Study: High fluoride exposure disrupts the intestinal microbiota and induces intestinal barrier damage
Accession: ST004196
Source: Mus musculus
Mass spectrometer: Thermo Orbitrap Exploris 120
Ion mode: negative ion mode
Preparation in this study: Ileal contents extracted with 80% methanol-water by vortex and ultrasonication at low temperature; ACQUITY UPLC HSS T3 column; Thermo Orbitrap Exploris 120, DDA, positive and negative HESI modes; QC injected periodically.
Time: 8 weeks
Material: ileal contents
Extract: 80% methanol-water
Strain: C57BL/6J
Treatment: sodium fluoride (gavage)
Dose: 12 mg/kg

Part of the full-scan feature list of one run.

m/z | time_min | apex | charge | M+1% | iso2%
289.944 | 1.82 | 2.9e6 | - | - | -
291.941 | 1.82 | 1.8e6 | - | - | -
301.969 | 1.82 | 8.0e5 | - | - | -
308.006 | 1.82 | 3.8e5 | - | - | -
311.005 | 1.83 | 7.1e5 | - | - | -
218.012 | 1.83 | 3.5e5 | 1 | 14 | -
117.019 | 1.84 | 6.7e5 | - | - | -
75.009 | 1.84 | 1.6e6 | - | - | -
88.988 | 1.84 | 1.6e6 | - | - | -
88.988 | 1.86 | 1.3e6 | - | - | -
308.994 | 1.87 | 4.7e5 | - | - | -
88.988 | 1.90 | 1.4e6 | 1 | 3 | -
340.114 | 1.90 | 1.4e6 | 1 | 17 | 3
87.009 | 1.91 | 1.8e6 | - | - | -
115.040 | 1.91 | 5.4e5 | - | - | -
353.146 | 1.95 | 5.5e5 | - | - | -
88.988 | 1.96 | 1.4e6 | - | - | -
112.985 | 2.01 | 5.3e5 | - | - | -
201.124 | 2.03 | 3.8e5 | 1 | 11 | -
88.988 | 2.08 | 1.3e6 | - | - | -
197.889 | 2.11 | 3.6e5 | - | - | -
225.088 | 2.13 | 2.1e6 | - | - | -
207.931 | 2.14 | 5.1e5 | - | - | -
187.108 | 2.17 | 2.0e6 | 1 | 9 | -
88.988 | 2.21 | 1.6e6 | - | - | -
146.938 | 2.21 | 1.5e6 | - | - | -
189.858 | 2.24 | 2.1e6 | - | - | -
88.988 | 2.27 | 1.4e6 | - | - | -
198.936 | 2.27 | 7.4e5 | - | - | -
87.009 | 2.30 | 1.6e6 | - | - | -
146.938 | 2.30 | 1.6e6 | - | - | -
88.988 | 2.32 | 1.2e6 | - | - | -
180.899 | 2.32 | 5.1e5 | - | - | -
88.988 | 2.34 | 1.3e6 | - | - | -
117.019 | 2.37 | 4.0e5 | - | - | -
146.938 | 2.38 | 1.6e6 | - | - | -
216.877 | 2.38 | 3.5e5 | - | - | -
336.858 | 2.38 | 6.3e5 | - | - | -
214.880 | 2.39 | 1.0e6 | - | - | -
215.868 | 2.41 | 4.4e5 | - | - | -
146.938 | 2.42 | 1.4e6 | 1 | 3 | -
88.988 | 2.46 | 1.4e6 | - | - | -
146.938 | 2.46 | 1.5e6 | - | - | -
146.938 | 2.50 | 1.5e6 | - | - | -
88.988 | 2.51 | 1.6e6 | - | - | -
382.099 | 2.51 | 1.0e6 | 1 | 16 | 4
310.115 | 2.53 | 6.9e5 | 1 | 14 | -
88.988 | 2.54 | 1.4e6 | - | - | -
187.108 | 2.55 | 1.8e6 | 1 | 9 | -
88.988 | 2.58 | 1.5e6 | 1 | 3 | -
88.988 | 2.61 | 1.5e6 | - | - | -
207.836 | 2.62 | 7.5e5 | - | - | -
88.988 | 2.63 | 1.8e6 | - | - | -
205.839 | 2.63 | 7.7e5 | - | - | -
227.140 | 2.65 | 1.6e6 | 1 | 13 | -
235.926 | 2.65 | 1.4e6 | - | - | -
380.155 | 2.70 | 9.0e5 | - | - | -
88.988 | 2.71 | 1.4e6 | - | - | -
88.988 | 2.74 | 1.7e6 | - | - | -
374.156 | 2.74 | 5.4e5 | 1 | 20 | -
75.009 | 2.75 | 1.5e6 | - | - | -
259.129 | 2.76 | 4.7e5 | 1 | 13 | -
197.808 | 2.76 | 2.2e6 | - | - | -
195.811 | 2.76 | 1.8e6 | 1 | 3 | -
199.805 | 2.76 | 1.0e6 | - | - | -
96.960 | 2.77 | 6.3e5 | - | - | -
194.045 | 2.81 | 7.4e5 | - | - | -
88.988 | 2.83 | 1.3e6 | - | - | -
184.061 | 2.85 | 5.7e5 | 1 | 10 | -
164.836 | 2.86 | 5.5e5 | - | - | -
359.097 | 2.87 | 4.3e5 | 1 | 18 | -
160.842 | 2.87 | 1.7e6 | - | - | -
459.172 | 2.87 | 3.7e5 | 1 | 23 | -
227.103 | 2.88 | 1.7e6 | 1 | 10 | 2
162.839 | 2.88 | 1.6e6 | - | - | -
206.045 | 2.88 | 9.7e5 | - | - | -
447.186 | 2.88 | 4.7e5 | 1 | 25 | -
875.321 | 2.89 | 4.3e5 | 2 | 80 | -
880.335 | 2.89 | 2.3e6 | 2 | 78 | -
229.155 | 2.89 | 9.2e5 | 1 | 12 | -
360.140 | 2.89 | 3.6e5 | 1 | 15 | -
75.009 | 2.91 | 1.4e6 | - | - | -
865.330 | 2.92 | 9.2e5 | 2 | 80 | -
346.161 | 2.92 | 1.2e6 | 1 | 15 | 2
296.125 | 2.92 | 5.1e5 | 1 | 14 | -
799.309 | 2.93 | 1.8e6 | 2 | 67 | -
794.294 | 2.93 | 5.1e5 | 2 | 69 | -
784.304 | 2.94 | 8.0e5 | 2 | 63 | -
316.151 | 2.94 | 7.0e5 | 1 | 17 | -
341.090 | 2.94 | 5.5e5 | 1 | 14 | -
302.135 | 2.97 | 1.3e6 | 1 | 12 | -
330.130 | 2.99 | 4.1e5 | 1 | 10 | -
117.055 | 2.99 | 4.4e5 | - | - | -
359.097 | 3.00 | 1.8e6 | 1 | 16 | 3
735.188 | 3.00 | 5.7e5 | 1 | 43 | -
227.140 | 3.00 | 1.5e6 | 1 | 13 | -
360.140 | 3.01 | 8.0e5 | 1 | 13 | -
956.220 | 3.01 | 5.1e5 | 1 | 49 | 18
330.166 | 3.01 | 5.6e5 | 1 | 18 | -
381.139 | 3.01 | 5.4e5 | 1 | 17 | -
447.114 | 3.02 | 2.0e6 | 1 | 21 | 4
251.103 | 3.02 | 6.7e5 | 1 | 12 | -
969.377 | 3.02 | 7.7e5 | 2 | 73 | -
176.038 | 3.02 | 5.8e5 | - | - | -
388.172 | 3.02 | 3.5e5 | 1 | 19 | -
472.158 | 3.04 | 1.4e6 | 1 | 22 | 4
638.172 | 3.04 | 5.4e5 | 1 | 31 | -
309.145 | 3.04 | 4.1e5 | 1 | 17 | -
619.247 | 3.04 | 5.3e5 | 1 | 29 | -
505.204 | 3.04 | 6.8e5 | 1 | 26 | 5
278.114 | 3.04 | 5.6e5 | 1 | 14 | -
562.226 | 3.04 | 5.3e5 | 1 | 29 | -
573.135 | 3.04 | 5.0e5 | - | - | -
417.176 | 3.05 | 4.0e5 | 1 | 22 | -
415.081 | 3.05 | 1.9e6 | 1 | 17 | -
302.135 | 3.05 | 5.9e5 | - | - | -
389.121 | 3.06 | 4.3e5 | 1 | 16 | -
245.114 | 3.06 | 2.0e6 | 1 | 10 | -
778.373 | 3.06 | 1.6e6 | 1 | 42 | 10
229.155 | 3.07 | 2.1e6 | 1 | 12 | -
403.124 | 3.07 | 4.0e5 | 1 | 20 | -
322.140 | 3.07 | 3.8e5 | - | - | -
415.183 | 3.07 | 1.3e6 | 1 | 19 | -
445.134 | 3.08 | 1.2e6 | 1 | 24 | -
496.204 | 3.08 | 6.6e5 | 1 | 23 | -
292.130 | 3.08 | 6.0e5 | 1 | 14 | -
519.266 | 3.08 | 3.7e5 | - | - | -
221.093 | 3.09 | 2.6e6 | 1 | 14 | -
219.087 | 3.09 | 1.2e6 | 1 | 10 | -
261.007 | 3.09 | 2.5e6 | 1 | 11 | 5
349.012 | 3.09 | 1.2e6 | 1 | 17 | 8
707.335 | 3.09 | 8.2e5 | 1 | 36 | -
487.239 | 3.09 | 4.4e5 | - | - | -
665.180 | 3.10 | 2.6e6 | 1 | 45 | 17
607.187 | 3.10 | 1.5e6 | 1 | 27 | 9
611.261 | 3.10 | 1.5e6 | 1 | 36 | 12
271.069 | 3.10 | 1.1e6 | 1 | 18 | -
239.059 | 3.10 | 1.0e6 | 1 | 20 | 36
431.193 | 3.10 | 8.6e5 | 1 | 22 | -
263.080 | 3.10 | 7.9e5 | 1 | 15 | 36
249.087 | 3.10 | 7.8e5 | 1 | 10 | -
497.068 | 3.10 | 5.5e5 | 1 | 27 | 35
204.080 | 3.10 | 5.2e5 | - | - | -
868.262 | 3.10 | 4.6e5 | - | - | -
552.094 | 3.10 | 4.6e5 | 1 | 25 | -
869.268 | 3.10 | 4.3e5 | 1 | 48 | -
183.113 | 3.10 | 3.7e5 | - | - | -
348.119 | 3.10 | 3.7e5 | 1 | 28 | -
429.153 | 3.10 | 1.7e6 | 1 | 19 | -
75.009 | 3.10 | 1.5e6 | - | - | -
507.096 | 3.10 | 1.2e6 | 1 | 36 | 10
455.214 | 3.10 | 1.1e6 | - | - | -
290.099 | 3.10 | 9.9e5 | - | - | -
351.129 | 3.10 | 6.0e5 | - | - | -
710.178 | 3.10 | 5.0e5 | 1 | 35 | -
732.286 | 3.10 | 5.0e5 | 1 | 36 | -
335.134 | 3.10 | 3.6e5 | - | - | -
465.143 | 3.11 | 1.5e6 | 1 | 21 | -
551.245 | 3.11 | 6.8e5 | 1 | 32 | -
293.150 | 3.11 | 4.4e5 | - | - | -
161.082 | 3.11 | 3.5e5 | - | - | -
374.156 | 3.12 | 4.9e5 | 1 | 12 | -
313.092 | 3.12 | 2.3e6 | 1 | 15 | 3
402.122 | 3.12 | 1.1e6 | - | - | -
313.052 | 3.12 | 9.5e5 | 1 | 13 | -
293.078 | 3.12 | 9.5e5 | 1 | 19 | -
324.022 | 3.12 | 8.9e5 | 1 | 13 | -
129.019 | 3.12 | 6.7e5 | - | - | -
321.064 | 3.12 | 6.5e5 | - | - | -
246.991 | 3.13 | 2.1e6 | - | - | -
158.082 | 3.13 | 1.1e6 | 1 | 9 | -
235.108 | 3.13 | 7.8e5 | 1 | 15 | -
502.046 | 3.13 | 4.4e5 | - | - | -
356.145 | 3.13 | 4.2e5 | - | - | -
305.033 | 3.13 | 4.1e5 | - | - | -
272.023 | 3.13 | 3.5e5 | - | - | -
265.119 | 3.13 | 1.1e6 | 1 | 14 | -
181.050 | 3.14 | 1.3e6 | 1 | 11 | -
284.125 | 3.14 | 1.1e6 | 1 | 15 | -
404.074 | 3.14 | 3.9e5 | 1 | 18 | 34
345.075 | 3.14 | 1.4e6 | 1 | 15 | -
343.962 | 3.14 | 8.3e5 | 1 | 13 | 29
188.986 | 3.14 | 1.3e6 | 1 | 8 | -
408.141 | 3.14 | 7.4e5 | 1 | 20 | -
389.072 | 3.14 | 4.4e5 | 1 | 18 | -
322.071 | 3.15 | 2.5e6 | 1 | 10 | 4
295.052 | 3.15 | 1.3e6 | 1 | 10 | 31
360.093 | 3.15 | 3.7e5 | - | - | -
519.159 | 3.15 | 1.5e6 | 1 | 26 | -
645.309 | 3.16 | 6.9e5 | 1 | 46 | -
361.142 | 3.16 | 3.9e5 | 1 | 15 | -
628.234 | 3.16 | 3.7e5 | 1 | 26 | -
588.234 | 3.16 | 1.6e6 | 1 | 24 | 7
551.235 | 3.16 | 6.9e5 | 1 | 27 | -
417.103 | 3.16 | 4.2e5 | 1 | 17 | -
588.287 | 3.17 | 2.5e6 | 1 | 33 | 8
391.146 | 3.17 | 2.1e6 | 1 | 15 | -
241.119 | 3.17 | 1.2e6 | 1 | 14 | -
128.035 | 3.17 | 1.0e6 | 1 | 6 | -
274.038 | 3.17 | 8.8e5 | - | - | -
